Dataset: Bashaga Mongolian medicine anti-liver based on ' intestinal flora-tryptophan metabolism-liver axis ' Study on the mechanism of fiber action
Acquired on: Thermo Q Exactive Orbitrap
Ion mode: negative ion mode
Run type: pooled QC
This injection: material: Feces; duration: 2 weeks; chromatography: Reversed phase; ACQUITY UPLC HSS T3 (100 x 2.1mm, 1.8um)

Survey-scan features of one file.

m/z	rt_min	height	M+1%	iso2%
435.2058	3.14	2.8e5	-	-
261.0882	3.14	2.3e5	-	-
324.9452	3.14	2.2e5	-	-
135.8937	3.14	1.9e5	-	-
245.0124	3.14	1.4e5	-	-
379.1060	3.14	9.3e4	-	-
297.0993	3.14	8.6e4	-	-
335.2078	3.14	8.0e4	-	-
451.2551	3.14	7.6e4	-	-
277.1558	3.17	3.3e5	-	-
327.1450	3.17	1.9e5	-	-
417.1589	3.17	1.9e5	-	-
269.1031	3.17	1.9e5	-	-
394.1144	3.17	1.8e5	-	-
295.1300	3.17	1.3e5	-	-
391.1984	3.17	1.2e5	-	-
353.1601	3.17	1.1e5	-	-
651.2664	3.17	7.1e4	-	-
287.0961	3.21	4.9e5	-	-
361.1415	3.21	3.7e5	-	-
323.1170	3.21	2.9e5	-	-
180.0295	3.21	1.8e5	-	-
233.1391	3.21	1.8e5	-	-
486.2542	3.21	1.5e5	-	-
337.0963	3.21	1.4e5	-	-
179.0706	3.21	1.2e5	-	-
341.0703	3.21	1.2e5	-	-
303.6069	3.21	1.1e5	-	-
197.0813	3.21	7.8e4	-	-
342.2400	3.21	7.7e4	-	-
359.1716	3.21	7.6e4	-	-
427.2339	3.24	5.1e5	26	-
295.1216	3.24	4.8e5	-	-
265.1058	3.24	4.8e5	-	-
343.0858	3.24	4.3e5	-	-
377.2183	3.24	3.4e5	-	-
241.0716	3.24	3.2e5	-	-
323.0806	3.24	2.9e5	-	-
329.0699	3.24	2.7e5	-	-
467.1014	3.24	2.5e5	-	-
135.0441	3.24	2.4e5	-	-
280.1192	3.24	1.9e5	-	-
215.1284	3.24	1.9e5	-	-
123.0440	3.24	1.7e5	-	-
367.1764	3.24	1.6e5	-	-
321.1468	3.24	1.5e5	-	-
247.1187	3.24	1.4e5	-	-
199.0970	3.24	1.1e5	-	-
459.1318	3.24	1.1e5	-	-
210.0767	3.24	9.0e4	-	-
253.1080	3.28	4.2e5	-	-
243.1710	3.28	3.2e5	-	-
631.2411	3.28	2.6e5	-	-
473.3234	3.28	2.5e5	-	-
151.0755	3.28	2.5e5	-	-
362.1457	3.28	2.4e5	-	-
262.0719	3.28	2.2e5	-	-
317.1606	3.28	2.2e5	-	-
423.0756	3.28	2.1e5	-	-
275.0600	3.28	2.1e5	-	-
291.1815	3.28	1.8e5	-	-
213.0764	3.28	1.8e5	-	-
365.1620	3.28	1.5e5	-	-
299.1138	3.28	1.2e5	-	-
515.3229	3.28	9.9e4	-	-
331.1764	3.31	5.2e5	-	-
285.1345	3.31	5.1e5	-	-
291.1021	3.31	4.2e5	-	-
261.1344	3.31	4.0e5	-	-
424.1252	3.31	3.8e5	-	-
275.1504	3.31	3.6e5	-	-
591.2825	3.31	3.4e5	-	-
424.2195	3.31	3.2e5	-	-
482.2874	3.31	3.2e5	-	-
283.0860	3.31	3.2e5	-	-
239.0923	3.31	2.9e5	-	-
461.1488	3.31	2.4e5	-	-
665.2830	3.31	2.3e5	-	-
196.0068	3.31	2.2e5	-	-
132.0444	3.31	2.2e5	-	-
221.0850	3.31	2.1e5	-	-
425.2185	3.31	2.0e5	-	-
303.1814	3.31	1.9e5	-	-
293.1068	3.31	1.9e5	-	-
353.1972	3.31	1.8e5	-	-
315.1450	3.31	1.8e5	-	-
505.2657	3.31	1.6e5	-	-
373.0956	3.31	1.6e5	-	-
439.1643	3.31	1.6e5	-	-
261.1708	3.31	1.5e5	-	-
197.0449	3.31	1.4e5	-	-
464.2767	3.31	1.4e5	-	-
470.2609	3.31	1.4e5	-	-
325.0960	3.31	1.0e5	-	-
357.0649	3.31	9.6e4	-	-
453.2164	3.31	9.3e4	-	-
413.2543	3.31	9.1e4	-	-
137.8908	3.31	6.7e4	-	-
231.1235	3.35	5.1e5	-	-
949.6692	3.35	4.9e5	-	-
333.1921	3.35	4.8e5	-	-
224.0925	3.35	4.4e5	-	-
319.2126	3.35	4.0e5	-	-
203.1283	3.35	3.9e5	-	-
254.1035	3.35	3.7e5	-	-
253.0714	3.35	3.7e5	-	-
431.1744	3.35	3.6e5	-	-
349.1326	3.35	3.6e5	-	-
263.0961	3.35	3.1e5	-	-
107.0490	3.35	2.8e5	-	-
255.1237	3.35	2.7e5	-	-
276.0856	3.35	2.6e5	-	-
153.8676	3.35	2.4e5	-	-
435.1671	3.35	2.4e5	-	-
252.0336	3.35	1.9e5	-	-
419.2290	3.35	1.9e5	-	-
323.1617	3.35	1.9e5	-	-
151.0391	3.35	1.8e5	-	-
181.0135	3.35	1.8e5	-	-
498.2565	3.35	1.6e5	-	-
463.1643	3.35	1.6e5	-	-
439.2922	3.35	1.6e5	-	-
313.1295	3.35	1.5e5	-	-
507.2807	3.35	1.3e5	-	-
295.6092	3.35	1.3e5	-	-
252.0878	3.35	1.2e5	-	-
288.6197	3.35	1.2e5	-	-
213.1129	3.35	1.1e5	-	-
633.2557	3.35	9.7e4	-	-
243.8990	3.35	8.2e4	-	-
237.0805	3.38	3.9e5	-	-
423.2968	3.38	3.1e5	-	-
456.2824	3.38	2.6e5	-	-
399.0841	3.38	2.5e5	-	-
393.2866	3.38	2.2e5	-	-
155.8647	3.38	1.6e5	-	-
286.1662	3.38	6.7e4	-	-
405.1196	3.42	4.8e5	-	-
447.1307	3.42	4.2e5	-	-
497.3122	3.42	4.1e5	-	-
364.1616	3.42	3.9e5	-	-
211.0971	3.42	3.7e5	-	-
287.0924	3.42	3.5e5	-	-
369.2283	3.42	3.0e5	-	-
339.0945	3.42	2.8e5	-	-
407.2655	3.42	2.5e5	-	-
417.1197	3.42	2.5e5	-	-
303.1247	3.42	1.9e5	-	-
391.1411	3.42	1.9e5	-	-
341.1031	3.42	1.8e5	-	-
417.1953	3.42	1.7e5	-	-
468.2468	3.42	1.6e5	-	-
401.1261	3.42	1.4e5	-	-
408.1776	3.42	1.3e5	-	-
218.1111	3.42	1.2e5	-	-
429.2122	3.42	1.0e5	-	-
633.2958	3.42	9.7e4	-	-
209.0811	3.45	5.1e5	-	-
471.2430	3.45	4.3e5	-	-
353.1274	3.45	3.4e5	-	-
530.2539	3.45	2.8e5	-	-
448.2813	3.45	2.4e5	-	-
579.1506	3.45	2.2e5	-	-
175.0967	3.45	2.1e5	-	-
329.1608	3.45	2.1e5	-	-
511.2911	3.45	1.9e5	-	-
309.1351	3.45	1.8e5	-	-
435.2600	3.45	1.7e5	-	-
217.1440	3.45	1.5e5	-	-
569.2785	3.45	1.5e5	-	-
541.3022	3.45	1.5e5	-	-
465.1798	3.45	1.4e5	-	-
543.3176	3.45	1.4e5	-	-
619.3147	3.45	1.1e5	-	-
383.2079	3.49	4.9e5	-	-
421.1532	3.49	4.4e5	-	-
313.1658	3.49	4.2e5	-	-
229.1079	3.49	3.8e5	-	-
412.1038	3.49	3.5e5	-	-
419.2110	3.49	3.4e5	-	-
429.1585	3.49	3.0e5	-	-
297.1342	3.49	2.9e5	-	-
347.2076	3.49	2.9e5	-	-
454.2659	3.49	2.5e5	34	-
373.1869	3.49	2.5e5	-	-
249.0801	3.49	2.4e5	-	-
171.1019	3.49	2.4e5	-	-
324.0009	3.49	2.3e5	-	-
355.1762	3.49	2.3e5	-	-
437.3023	3.49	2.2e5	-	-
273.1345	3.49	2.1e5	-	-
375.2027	3.49	2.0e5	-	-
449.1850	3.49	2.0e5	-	-
345.1921	3.49	1.9e5	-	-
204.0296	3.49	1.9e5	-	-
473.1854	3.49	1.7e5	-	-
445.1536	3.49	1.7e5	-	-
417.2497	3.49	1.6e5	-	-
617.2994	3.49	1.6e5	-	-
501.2165	3.49	1.6e5	-	-
